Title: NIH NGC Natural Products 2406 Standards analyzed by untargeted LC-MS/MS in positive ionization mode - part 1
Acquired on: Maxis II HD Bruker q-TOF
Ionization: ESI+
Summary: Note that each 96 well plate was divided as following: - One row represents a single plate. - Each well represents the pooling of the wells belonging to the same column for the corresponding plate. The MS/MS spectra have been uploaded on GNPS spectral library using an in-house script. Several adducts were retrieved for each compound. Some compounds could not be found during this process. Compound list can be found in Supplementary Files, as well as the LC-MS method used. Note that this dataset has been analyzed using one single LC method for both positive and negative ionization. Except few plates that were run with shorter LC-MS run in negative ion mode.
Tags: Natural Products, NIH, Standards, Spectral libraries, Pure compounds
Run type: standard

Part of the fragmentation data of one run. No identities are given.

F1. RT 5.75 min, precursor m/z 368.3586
(70.0683 7) (85.1021 6) (116.1068 7) (282.2829 17) (282.3168 100) (302.8823 6) (308.3277 4) (312.3237 5) (326.3412 30) (350.3438 4) (368.3600 11)

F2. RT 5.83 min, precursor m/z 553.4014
(107.9682 10) (199.0261 8) (199.8473 10) (238.2352 11) (263.1923 8) (313.1731 100) (314.1833 20) (354.2166 10) (372.1725 12) (386.2096 8) (473.3531 11) (489.7076 11) (495.5571 8)

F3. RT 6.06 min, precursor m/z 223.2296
(80.0598 12) (81.0703 11) (91.0525 13) (93.0713 6) (94.0509 15) (96.0887 15) (97.1060 13) (106.0497 6) (106.0779 16) (107.0861 20) (108.0885 40) (109.1021 24) (121.0966 24) (122.1107 29) (123.1175 8) (136.1255 5) (149.1295 12) (150.1345 100) (155.9739 7)

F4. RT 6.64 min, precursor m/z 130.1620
(115.9631 7) (130.1586 100)

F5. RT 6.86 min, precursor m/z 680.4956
(147.1172 2) (251.0493 8) (307.1119 7) (327.0768 13) (328.0845 4) (383.1413 32) (384.1429 4) (439.2057 46) (440.2104 12) (495.2677 79) (496.2703 25) (497.2706 3) (551.3299 57) (552.3365 13) (607.3930 68) (608.4019 27) (609.4015 5) (663.3594 4) (663.4553 100) (664.4627 39) (665.4646 4)

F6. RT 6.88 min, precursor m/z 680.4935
(147.1183 3) (251.0468 7) (307.1055 5) (327.0799 17) (383.1397 33) (384.1424 5) (439.2028 45) (440.2090 11) (495.2138 3) (495.2668 77) (496.2660 20) (551.2731 3) (551.3325 51) (552.3337 10) (607.3939 53) (608.4048 15) (663.4552 100) (664.4561 22) (665.4550 4)

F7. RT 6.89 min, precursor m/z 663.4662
(136.0582 3) (147.1159 3) (148.1154 4) (154.9939 4) (161.1374 4) (242.1239 3) (251.0440 8) (307.1120 8) (309.2768 4) (327.0803 37) (330.1307 3) (383.1405 25) (384.1241 8) (384.1505 8) (413.2220 5) (439.0496 3) (439.1591 10) (439.2050 66) (440.2060 13) (448.3469 4) (483.1171 4) (487.2402 3) (495.2664 100) (496.2740 23) (498.2747 3) (549.8903 4) (551.3256 60) (552.1117 3) (552.3235 18) (607.0214 4) (607.3370 4) (607.3964 72) (608.3882 28) (647.4452 6) (661.4042 3) (663.4632 95)

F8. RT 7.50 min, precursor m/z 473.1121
(116.0519 79) (117.0566 5) (130.1589 7) (152.0591 5) (172.1165 100) (173.1196 18) (174.1130 8) (205.0833 12) (223.0052 5) (234.9814 6) (244.9810 5) (287.0437 12) (288.0346 28) (289.0272 5) (290.0266 5) (463.8026 12)

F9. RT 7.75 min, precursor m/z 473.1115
(116.0518 93) (118.0500 8) (119.8475 6) (124.0948 5) (166.0221 10) (172.0782 11) (172.1156 100) (173.1171 36) (174.1101 6) (174.1295 9) (185.8861 5) (188.1559 4) (200.9539 12) (202.8938 6) (233.9641 7) (254.9842 11) (288.0340 22) (350.0976 5)

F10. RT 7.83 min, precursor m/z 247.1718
(83.0601 7) (107.0609 4) (120.9643 4) (124.0874 100) (148.0873 13) (149.0919 5) (165.1104 11) (175.0455 5) (189.1177 13) (203.1423 5) (206.1473 8) (230.1427 2)

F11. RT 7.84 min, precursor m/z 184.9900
(76.9546 7) (84.9611 13) (93.9564 14) (102.9549 18) (114.9455 10) (116.9318 5) (116.9714 100) (117.9696 23) (120.9602 7) (126.9687 17) (132.9555 7) (142.9612 9) (162.9761 11)

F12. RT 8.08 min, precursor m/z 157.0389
(75.0469 6) (76.9993 12) (79.0221 100) (86.0032 7) (86.9953 18) (94.9940 7) (95.0079 21) (95.9963 4) (98.9427 5) (99.0037 5) (108.0123 4) (109.0241 4) (116.9767 5)

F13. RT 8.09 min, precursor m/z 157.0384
(79.0218 100) (86.0087 10) (95.0100 34) (103.9969 5) (107.1066 9) (115.0876 6)

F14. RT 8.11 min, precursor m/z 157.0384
(70.0630 3) (79.0204 100) (86.0037 14) (90.9466 5) (95.0093 26) (96.0242 3) (97.0278 5) (104.0134 23)

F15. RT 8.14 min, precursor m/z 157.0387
(76.9987 2) (79.0214 100) (80.0226 3) (82.0092 6) (95.0104 4) (96.0022 11) (102.9456 3) (104.0149 4) (107.0017 2)

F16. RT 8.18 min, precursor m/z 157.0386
(76.9999 7) (79.0223 100) (81.0815 3) (85.9969 5) (86.9920 6) (95.0113 19) (109.0240 5)

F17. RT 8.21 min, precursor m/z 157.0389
(79.0222 100) (86.0098 4) (95.0107 15) (97.0031 4) (104.0122 11)

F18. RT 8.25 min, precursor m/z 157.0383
(78.0119 2) (79.0213 100) (80.0247 3) (86.0031 5) (88.0018 3) (92.9422 5) (95.0085 17) (104.0039 8) (140.1449 4)

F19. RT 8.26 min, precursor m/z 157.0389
(79.0212 100) (80.0241 4) (86.0046 6) (95.0093 22) (104.0128 4) (109.0063 5)

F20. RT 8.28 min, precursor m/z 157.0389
(79.0216 100) (82.0108 5) (86.0001 4) (95.0128 13) (95.9998 4) (106.9996 3)

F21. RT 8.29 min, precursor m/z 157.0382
(79.0215 100) (80.0248 3) (86.9937 8) (95.0151 5) (97.0033 4) (104.0155 5) (107.0003 3)

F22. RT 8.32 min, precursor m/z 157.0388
(79.0217 100) (95.0103 14) (104.0131 2) (106.9998 2) (155.0585 2)

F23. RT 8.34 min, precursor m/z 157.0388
(77.5052 4) (79.0220 100) (79.4790 3) (83.2889 2) (86.0054 9) (87.4991 18) (95.0083 6) (96.5021 16) (108.4930 3)

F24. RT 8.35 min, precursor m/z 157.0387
(76.9986 4) (79.0220 100) (80.0264 3) (86.9910 3) (95.0101 20) (95.1322 4) (116.0089 4)

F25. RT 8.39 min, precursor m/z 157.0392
(77.0013 3) (79.0215 100) (80.0253 5) (85.9824 3) (86.9939 4) (87.0646 3) (95.0104 13) (97.0005 3)

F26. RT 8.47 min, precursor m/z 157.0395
(79.0216 100) (80.0246 11) (86.9940 4) (95.0096 19) (95.9985 4) (104.0117 6) (116.0072 4)
